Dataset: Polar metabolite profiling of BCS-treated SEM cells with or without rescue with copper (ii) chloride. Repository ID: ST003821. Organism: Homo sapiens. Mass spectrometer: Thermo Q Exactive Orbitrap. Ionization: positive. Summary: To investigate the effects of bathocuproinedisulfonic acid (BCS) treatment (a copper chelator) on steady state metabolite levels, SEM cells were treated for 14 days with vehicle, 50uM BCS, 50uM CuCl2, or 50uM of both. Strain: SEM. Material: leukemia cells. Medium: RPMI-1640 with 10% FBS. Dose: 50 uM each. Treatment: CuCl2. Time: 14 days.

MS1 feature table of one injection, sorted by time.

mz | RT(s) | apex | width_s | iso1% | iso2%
257.149 | 376 | 8.1e4 | 40 | - | -
252.159 | 376 | 6.5e4 | 18 | - | -
156.065 | 378 | 1.4e5 | 50 | - | -
270.115 | 378 | 1.1e5 | 71 | - | -
163.148 | 378 | 9.8e4 | 10 | - | -
214.071 | 378 | 8.1e4 | 24 | - | -
351.045 | 378 | 7.9e4 | 25 | - | -
294.205 | 378 | 7.5e4 | 9 | - | -
75.055 | 378 | 6.4e4 | 38 | - | -
201.087 | 379 | 2.0e5 | 25 | - | -
84.044 | 379 | 6.9e4 | 12 | - | -
164.107 | 379 | 6.8e4 | 6 | - | -
130.159 | 381 | 3.6e5 | 25 | - | -
461.206 | 381 | 1.3e5 | 74 | - | -
192.138 | 381 | 1.3e5 | 60 | - | -
221.138 | 381 | 7.9e4 | 29 | - | -
261.242 | 381 | 7.7e4 | 55 | - | -
630.045 | 382 | 6.9e5 | 52 | - | -
836.906 | 382 | 5.1e5 | 37 | 36 | -
496.938 | 382 | 2.2e5 | 53 | - | -
852.881 | 382 | 1.8e5 | 32 | 40 | -
208.169 | 382 | 1.0e5 | 69 | - | -
250.092 | 382 | 8.0e4 | 37 | - | -
646.020 | 382 | 7.6e4 | 30 | - | -
356.166 | 382 | 6.8e4 | 15 | - | -
156.077 | 384 | 1.6e5 | 25 | - | -
386.162 | 384 | 1.4e5 | 62 | - | -
185.165 | 384 | 1.0e5 | 25 | - | -
413.021 | 384 | 7.8e4 | 50 | - | -
230.139 | 384 | 6.0e4 | 13 | - | -
150.065 | 384 | 5.9e4 | 12 | - | -
156.066 | 385 | 2.3e5 | 21 | - | -
370.118 | 385 | 1.8e5 | 19 | - | -
157.079 | 385 | 1.3e5 | 19 | - | -
156.081 | 385 | 1.2e5 | 21 | - | -
513.085 | 385 | 1.0e5 | 35 | - | -
398.113 | 385 | 9.2e4 | 18 | - | -
138.043 | 385 | 9.0e4 | 19 | - | -
172.067 | 385 | 8.9e4 | 22 | - | -
364.105 | 385 | 8.9e4 | 13 | - | -
